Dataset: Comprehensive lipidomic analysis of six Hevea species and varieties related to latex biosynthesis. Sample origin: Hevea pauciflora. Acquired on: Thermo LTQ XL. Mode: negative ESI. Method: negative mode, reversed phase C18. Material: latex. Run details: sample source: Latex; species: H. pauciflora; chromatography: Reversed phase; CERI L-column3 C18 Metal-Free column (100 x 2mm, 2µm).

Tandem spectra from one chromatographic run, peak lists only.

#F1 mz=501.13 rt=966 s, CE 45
{"Mz": [104.54, 123.53, 139.83, 172.22, 177.36, 201.19, 226.03, 501.13],
 "RelativeIntensity": [37, 40, 43, 39, 40, 48, 45, 100]}

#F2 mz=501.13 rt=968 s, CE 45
{"Mz": [109.30, 109.91, 112.33, 119.31, 127.43, 127.57, 128.07, 138.76, 156.68, 158.02, 256.15, 274.63, 501.14],
 "RelativeIntensity": [23, 21, 23, 22, 22, 21, 25, 20, 24, 25, 23, 24, 100]}

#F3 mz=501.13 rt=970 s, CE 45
{"Mz": [102.58, 109.69, 110.77, 127.40, 149.65, 162.05, 177.98, 277.59, 317.79, 317.86, 428.69, 501.13],
 "RelativeIntensity": [27, 21, 22, 20, 22, 27, 25, 23, 26, 24, 24, 100]}

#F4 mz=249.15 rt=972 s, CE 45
{"Mz": [115.49, 123.33, 139.44, 143.02, 144.46, 145.12, 152.28, 152.78, 195.43, 241.81, 249.15],
 "RelativeIntensity": [42, 48, 40, 38, 48, 41, 45, 40, 51, 38, 100]}

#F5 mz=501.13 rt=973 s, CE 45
{"Mz": [101.61, 120.85, 161.05, 183.96, 208.56, 224.45, 262.01, 298.10, 308.59, 361.85, 467.33, 467.38, 501.13],
 "RelativeIntensity": [27, 28, 22, 20, 26, 26, 24, 31, 24, 27, 23, 22, 100]}

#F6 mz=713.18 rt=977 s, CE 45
{"Mz": [107.15, 111.05, 114.54, 119.47, 120.55, 146.82, 288.38, 327.56, 561.96, 604.91, 613.87, 669.20, 713.18],
 "RelativeIntensity": [22, 21, 23, 20, 21, 20, 21, 20, 20, 22, 22, 33, 100]}

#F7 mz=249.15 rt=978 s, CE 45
{"Mz": [101.71, 104.27, 106.39, 127.87, 153.05, 171.11],
 "RelativeIntensity": [99, 96, 84, 85, 90, 100]}

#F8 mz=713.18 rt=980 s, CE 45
{"Mz": [104.82, 114.14, 116.37, 125.05, 126.03, 149.23, 163.38, 178.85, 198.36, 230.06, 249.25, 291.51, 318.84, 346.04, 431.87, 464.54, 583.46, 645.62, 713.18],
 "RelativeIntensity": [35, 32, 38, 34, 41, 39, 39, 39, 32, 36, 33, 33, 31, 40, 36, 32, 36, 32, 100]}

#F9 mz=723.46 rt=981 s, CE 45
{"Mz": [108.33, 111.36, 116.73, 124.45, 136.88, 137.87, 146.44, 152.72, 168.29, 194.06, 206.17, 211.56, 297.53, 307.23, 325.19, 332.16, 349.96, 356.73, 430.37, 436.51, 438.21, 443.94, 536.79, 560.21, 619.18, 723.45],
 "RelativeIntensity": [51, 58, 49, 55, 68, 53, 51, 49, 46, 48, 48, 52, 49, 62, 52, 48, 47, 48, 49, 49, 58, 55, 50, 56, 56, 100]}

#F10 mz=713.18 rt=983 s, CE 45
{"Mz": [104.48, 108.99, 110.44, 111.84, 122.03, 154.47, 168.07, 174.68, 288.86, 329.40, 352.29, 451.05, 530.31, 669.19, 670.19, 713.18],
 "RelativeIntensity": [23, 22, 25, 20, 23, 23, 20, 19, 22, 22, 28, 24, 21, 40, 24, 100]}

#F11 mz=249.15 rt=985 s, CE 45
{"Mz": [104.46, 118.90, 131.78, 145.78, 160.36, 170.20, 170.72, 189.43, 217.30, 218.63, 227.39, 231.65, 247.51],
 "RelativeIntensity": [100, 85, 80, 90, 85, 94, 87, 98, 76, 82, 89, 79, 98]}

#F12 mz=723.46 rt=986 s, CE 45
{"Mz": [130.66, 132.88, 153.29, 157.41, 160.44, 168.56, 171.75, 248.17, 256.59, 270.31, 323.30, 349.48, 353.98, 399.56, 445.36, 455.41, 545.99, 587.40],
 "RelativeIntensity": [76, 86, 73, 99, 97, 80, 70, 93, 89, 81, 82, 89, 100, 92, 81, 79, 75, 73]}

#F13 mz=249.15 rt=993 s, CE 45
{"Mz": [131.93, 172.54, 177.59, 181.29, 204.28, 240.05],
 "RelativeIntensity": [87, 94, 93, 84, 98, 100]}

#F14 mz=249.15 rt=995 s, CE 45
{"Mz": [103.76, 107.63, 113.07, 115.02, 121.98, 129.92, 143.75, 183.79, 191.90, 239.73, 244.35, 249.15],
 "RelativeIntensity": [33, 33, 37, 40, 44, 42, 43, 33, 36, 38, 32, 100]}

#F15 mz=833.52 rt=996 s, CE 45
{"Mz": [100.59, 101.44, 101.49, 103.15, 106.12, 111.30, 116.66, 140.99, 142.40, 148.01, 171.51, 177.61, 245.63, 283.12, 284.32, 293.63, 368.44, 376.23, 460.79, 463.95, 610.62, 833.52],
 "RelativeIntensity": [17, 16, 16, 16, 17, 20, 17, 18, 18, 17, 22, 16, 17, 19, 21, 19, 18, 18, 19, 18, 17, 100]}

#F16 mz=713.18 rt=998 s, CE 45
{"Mz": [106.24, 108.43, 108.64, 141.70, 143.90, 164.03, 177.93, 191.10, 203.62, 214.03, 220.02, 228.55, 236.62, 254.05, 270.61, 344.06, 382.37, 469.29, 485.65, 669.19, 708.08, 713.17],
 "RelativeIntensity": [30, 33, 35, 29, 30, 30, 36, 33, 30, 32, 29, 35, 32, 33, 32, 30, 27, 38, 36, 59, 33, 100]}

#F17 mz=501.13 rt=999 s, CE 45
{"Mz": [101.28, 120.15, 120.90, 141.18, 174.88, 207.76, 211.57, 213.69, 277.20, 294.30, 501.13],
 "RelativeIntensity": [22, 24, 23, 22, 23, 23, 25, 23, 25, 26, 100]}

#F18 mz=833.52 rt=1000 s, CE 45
{"Mz": [100.87, 105.03, 105.04, 109.50, 112.54, 114.94, 131.69, 138.10, 162.66, 171.64, 244.66, 245.19, 313.09, 344.67, 352.82, 378.02, 403.83, 407.05, 520.85, 596.04, 644.50, 768.43, 833.52],
 "RelativeIntensity": [12, 10, 11, 13, 10, 12, 14, 12, 12, 11, 11, 12, 11, 13, 14, 12, 13, 11, 11, 12, 12, 11, 100]}

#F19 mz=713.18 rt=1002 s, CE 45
{"Mz": [118.29, 122.42, 133.89, 147.17, 148.34, 159.15, 175.95, 210.82, 224.62, 225.38, 256.95, 278.45, 582.58, 713.18],
 "RelativeIntensity": [27, 26, 26, 30, 31, 31, 28, 33, 30, 33, 32, 29, 26, 100]}

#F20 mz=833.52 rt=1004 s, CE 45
{"Mz": [104.17, 107.85, 117.36, 131.04, 146.00, 156.48, 258.14, 279.24, 297.76, 379.75, 398.76, 403.43, 511.52, 555.42, 606.36, 673.81, 833.52],
 "RelativeIntensity": [13, 12, 11, 12, 14, 12, 12, 15, 12, 12, 11, 14, 14, 12, 12, 14, 100]}

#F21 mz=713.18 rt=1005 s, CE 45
{"Mz": [131.59, 134.89, 136.76, 137.02, 180.72, 186.66, 228.86, 256.93, 261.22, 416.47, 416.61, 454.66, 456.32, 504.06, 553.48, 669.19, 713.18],
 "RelativeIntensity": [27, 24, 34, 25, 27, 23, 24, 29, 26, 31, 27, 26, 24, 24, 27, 50, 100]}

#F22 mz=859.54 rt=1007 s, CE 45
{"Mz": [114.05, 117.67, 119.37, 150.10, 205.83, 283.99, 343.70, 443.52, 522.84, 747.40, 814.16, 833.27, 859.53],
 "RelativeIntensity": [23, 26, 26, 24, 23, 22, 23, 33, 24, 25, 24, 26, 100]}

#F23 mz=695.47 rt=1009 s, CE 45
{"Mz": [152.26, 236.71, 279.23, 290.87, 372.69, 379.60, 460.03, 468.48, 510.65, 528.61, 548.83, 555.69, 580.74, 645.77, 692.27, 695.47],
 "RelativeIntensity": [28, 37, 54, 33, 37, 34, 36, 34, 35, 38, 36, 32, 30, 33, 31, 100]}

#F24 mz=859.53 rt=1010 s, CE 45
{"Mz": [108.38, 117.71, 120.78, 147.11, 147.16, 162.17, 166.43, 174.57, 177.47, 191.96, 196.17, 270.61, 291.80, 292.08, 828.06, 859.53],
 "RelativeIntensity": [25, 30, 29, 29, 26, 30, 29, 31, 28, 30, 27, 29, 31, 26, 30, 100]}

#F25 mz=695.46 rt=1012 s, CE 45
{"Mz": [107.62, 114.76, 132.92, 149.54, 150.99, 209.54, 279.23, 354.62, 384.00, 388.18, 396.68, 459.32, 490.47, 494.19, 505.40, 604.92, 687.57, 695.46],
 "RelativeIntensity": [40, 38, 37, 35, 36, 38, 64, 41, 36, 37, 35, 38, 34, 46, 41, 50, 39, 100]}

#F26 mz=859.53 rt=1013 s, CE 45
{"Mz": [103.76, 106.49, 110.46, 126.77, 169.93, 224.03, 246.89, 266.95, 271.45, 285.00, 326.11, 403.46, 660.95, 677.38, 751.08, 859.53],
 "RelativeIntensity": [30, 27, 24, 29, 24, 25, 27, 27, 25, 30, 25, 27, 27, 25, 26, 100]}

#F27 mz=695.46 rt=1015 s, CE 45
{"Mz": [100.75, 122.66, 124.43, 147.00, 159.46, 170.67, 179.36, 198.77, 233.19, 248.45, 268.34, 278.90, 279.23, 330.18, 369.35, 394.64, 452.20, 505.01, 618.53, 695.47],
 "RelativeIntensity": [21, 25, 20, 23, 23, 21, 24, 20, 24, 21, 21, 23, 66, 24, 22, 22, 23, 24, 28, 100]}

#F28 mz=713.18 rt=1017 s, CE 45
{"Mz": [111.50, 119.38, 121.08, 129.36, 145.59, 146.07, 151.81, 159.15, 179.14, 193.16, 199.62, 336.69, 492.15, 556.68, 574.53, 651.31, 669.19, 713.18],
 "RelativeIntensity": [21, 21, 25, 23, 26, 26, 25, 25, 21, 30, 26, 28, 26, 32, 24, 29, 37, 100]}

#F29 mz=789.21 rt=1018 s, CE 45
{"Mz": [111.41, 116.10, 133.55, 135.11, 137.10, 148.94, 153.73, 158.15, 164.82, 179.35, 187.29, 218.61, 223.97, 245.95, 334.59, 396.90, 531.18, 690.40, 789.21],
 "RelativeIntensity": [30, 30, 26, 40, 30, 31, 40, 28, 31, 29, 37, 30, 27, 26, 32, 32, 30, 27, 100]}

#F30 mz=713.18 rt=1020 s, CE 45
{"Mz": [100.58, 108.34, 113.30, 121.76, 122.99, 127.25, 145.56, 181.86, 181.94, 216.63, 221.54, 265.68, 297.01, 646.83, 669.20, 713.18],
 "RelativeIntensity": [34, 33, 31, 39, 28, 31, 31, 28, 34, 35, 29, 35, 34, 32, 60, 100]}

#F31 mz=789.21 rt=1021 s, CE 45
{"Mz": [100.22, 110.08, 112.09, 117.41, 126.10, 155.97, 156.04, 224.47, 230.33, 251.96, 338.16, 484.09, 489.01, 491.15, 789.21],
 "RelativeIntensity": [35, 35, 40, 32, 37, 41, 38, 39, 39, 36, 35, 38, 41, 35, 100]}

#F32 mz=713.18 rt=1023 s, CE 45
{"Mz": [102.80, 106.55, 108.88, 109.88, 123.70, 124.28, 132.13, 169.74, 179.24, 180.90, 187.26, 220.90, 285.46, 300.36, 342.42, 454.04, 474.34, 475.87, 597.99, 621.93, 669.18, 713.18],
 "RelativeIntensity": [28, 26, 29, 28, 31, 29, 30, 29, 35, 27, 34, 32, 34, 29, 28, 32, 29, 29, 31, 32, 69, 100]}

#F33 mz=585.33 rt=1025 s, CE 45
{"Mz": [109.54, 119.10, 138.67, 159.09, 159.65, 171.32, 174.05, 174.84, 177.30, 201.01, 218.43, 353.89, 470.31, 548.55, 585.33],
 "RelativeIntensity": [30, 38, 34, 100, 34, 48, 38, 32, 41, 32, 35, 32, 44, 35, 96]}

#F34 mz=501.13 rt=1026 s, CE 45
{"Mz": [111.42, 151.23, 188.58, 282.64, 489.13, 501.13],
 "RelativeIntensity": [36, 36, 34, 33, 44, 100]}

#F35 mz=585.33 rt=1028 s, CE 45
{"Mz": [103.40, 108.86, 110.43, 111.09, 121.69, 124.01, 133.98, 137.91, 142.77, 159.08, 232.60, 534.62, 585.33],
 "RelativeIntensity": [26, 27, 27, 29, 26, 31, 30, 28, 31, 100, 27, 29, 62]}

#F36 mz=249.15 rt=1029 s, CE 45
{"Mz": [102.33, 104.20, 118.83, 124.29, 124.87, 151.56, 179.67, 209.14, 210.27, 216.97],
 "RelativeIntensity": [84, 73, 81, 100, 82, 92, 87, 82, 94, 84]}

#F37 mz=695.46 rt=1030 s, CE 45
{"Mz": [103.10, 108.61, 110.81, 118.13, 118.43, 126.54, 156.90, 163.53, 176.54, 187.40, 201.68, 274.75, 280.76, 359.04, 386.34, 410.08, 417.86, 428.71, 435.42, 462.42, 477.96, 536.21, 655.98, 663.74, 695.46],
 "RelativeIntensity": [62, 56, 60, 64, 66, 63, 61, 66, 60, 64, 63, 67, 79, 84, 72, 72, 68, 62, 61, 59, 63, 75, 58, 62, 100]}

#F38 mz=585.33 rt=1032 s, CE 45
{"Mz": [101.59, 107.95, 113.96, 115.27, 115.48, 146.49, 150.01, 159.08, 181.36, 182.98, 194.93, 198.97, 206.53, 224.32, 275.97, 331.96, 333.69, 340.16, 363.63, 424.95, 470.61, 571.67, 585.32],
 "RelativeIntensity": [29, 41, 36, 33, 36, 33, 37, 100, 37, 37, 38, 36, 42, 34, 40, 34, 38, 41, 40, 41, 42, 44, 75]}

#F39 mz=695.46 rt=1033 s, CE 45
{"Mz": [112.48, 121.71, 127.76, 129.07, 138.88, 147.12, 160.10, 165.49, 198.51, 214.23, 308.22, 316.43, 514.78, 588.33, 603.27, 695.45],
 "RelativeIntensity": [51, 58, 56, 50, 50, 54, 62, 62, 58, 57, 59, 66, 52, 47, 52, 100]}

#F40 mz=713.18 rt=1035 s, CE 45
{"Mz": [100.01, 100.54, 107.14, 120.38, 125.98, 130.41, 135.92, 165.89, 185.54, 194.46, 195.05, 296.13, 490.24, 553.14, 713.18],
 "RelativeIntensity": [23, 22, 23, 29, 21, 22, 20, 25, 25, 31, 28, 27, 22, 23, 100]}

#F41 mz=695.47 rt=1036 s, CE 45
{"Mz": [100.44, 105.85, 133.85, 137.16, 148.02, 152.40, 160.32, 175.02, 177.44, 220.06, 224.95, 237.04, 249.09, 264.15, 279.23, 355.18, 479.60, 695.47],
 "RelativeIntensity": [71, 80, 78, 84, 66, 69, 71, 76, 72, 70, 70, 76, 76, 67, 84, 73, 69, 100]}

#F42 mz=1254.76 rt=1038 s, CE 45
{"Mz": [125.83, 147.75, 257.09, 290.60, 310.71, 350.14, 455.84, 479.09, 497.65, 519.93, 631.28, 681.54, 725.36, 752.52, 938.55, 1129.32],
 "RelativeIntensity": [76, 71, 83, 100, 72, 80, 83, 88, 66, 72, 73, 67, 76, 78, 77, 92]}

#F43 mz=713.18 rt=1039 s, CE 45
{"Mz": [101.93, 106.17, 117.64, 125.12, 137.58, 147.26, 147.36, 163.70, 200.64, 234.48, 252.12, 252.45, 257.16, 263.07, 292.86, 323.06, 395.01, 469.12, 488.23, 669.20, 671.93, 703.81, 713.18],
 "RelativeIntensity": [28, 29, 26, 34, 26, 25, 28, 27, 32, 29, 30, 26, 34, 26, 30, 30, 29, 26, 27, 57, 25, 31, 100]}

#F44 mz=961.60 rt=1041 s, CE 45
{"Mz": [100.07, 106.54, 110.64, 116.08, 125.26, 127.39, 153.58, 172.81, 187.49, 195.23, 230.51, 239.63, 276.05, 280.00, 298.53, 306.47, 307.53, 430.79, 502.72, 503.32, 517.88, 930.21],
 "RelativeIntensity": [74, 76, 64, 85, 74, 81, 96, 93, 83, 73, 81, 86, 80, 95, 85, 79, 87, 80, 75, 100, 71, 81]}

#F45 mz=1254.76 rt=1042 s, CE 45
{"Mz": [108.61, 130.76, 201.43, 211.28, 244.36, 299.19, 303.83, 306.77, 341.05, 401.61, 406.40, 429.34, 716.44, 805.87, 1129.35, 1189.16],
 "RelativeIntensity": [82, 76, 72, 86, 63, 78, 64, 65, 63, 86, 74, 77, 77, 83, 100, 71]}

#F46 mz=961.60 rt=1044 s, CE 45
{"Mz": [116.01, 119.20, 126.56, 137.38, 153.60, 156.71, 186.86, 190.39, 203.86, 206.71, 219.23, 223.60, 313.15, 379.19, 399.59, 456.78, 904.86],
 "RelativeIntensity": [97, 75, 75, 72, 73, 76, 83, 100, 83, 84, 82, 75, 89, 90, 69, 81, 79]}

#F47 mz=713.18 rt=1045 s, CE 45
{"Mz": [112.22, 112.55, 119.17, 121.53, 148.61, 148.84, 173.47, 197.10, 254.32, 393.07, 479.21, 549.27, 669.20, 670.18, 713.18],
 "RelativeIntensity": [27, 24, 30, 24, 24, 25, 24, 23, 25, 24, 28, 30, 54, 31, 100]}

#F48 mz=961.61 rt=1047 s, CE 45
{"Mz": [106.71, 107.26, 108.22, 109.86, 116.68, 119.85, 122.87, 136.02, 139.19, 144.30, 173.33, 192.89, 245.67, 255.52, 260.27, 299.61, 312.94, 409.81, 527.72, 721.90, 739.70, 771.00, 900.39, 936.45],
 "RelativeIntensity": [68, 71, 73, 76, 69, 77, 82, 77, 80, 77, 74, 100, 77, 91, 80, 86, 81, 91, 90, 80, 89, 89, 87, 81]}

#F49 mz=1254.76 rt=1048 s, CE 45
{"Mz": [102.41, 116.71, 118.20, 119.78, 124.51, 151.63, 209.78, 282.42, 347.66, 443.41, 569.21, 782.46, 1025.64, 1085.61, 1111.13, 1129.37, 1202.44],
 "RelativeIntensity": [56, 54, 52, 55, 81, 66, 60, 60, 60, 61, 57, 64, 60, 67, 60, 100, 68]}

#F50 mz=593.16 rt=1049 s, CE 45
{"Mz": [108.59, 119.49, 120.46, 123.80, 131.53, 132.49, 142.96, 150.39, 210.68, 253.00, 255.98, 257.56, 267.55, 280.95, 281.71, 284.95, 286.72, 311.17, 354.32, 439.50, 474.11, 593.16],
 "RelativeIntensity": [23, 24, 24, 29, 23, 27, 22, 25, 26, 30, 24, 32, 24, 25, 30, 32, 28, 32, 33, 28, 23, 100]}

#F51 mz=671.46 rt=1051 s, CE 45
{"Mz": [124.13, 131.82, 140.82, 141.66, 160.86, 181.55, 213.18, 229.06, 232.73, 263.63, 347.13, 399.27, 579.34, 616.20, 661.73],
 "RelativeIntensity": [73, 76, 76, 83, 78, 84, 77, 73, 76, 78, 86, 71, 73, 100, 87]}
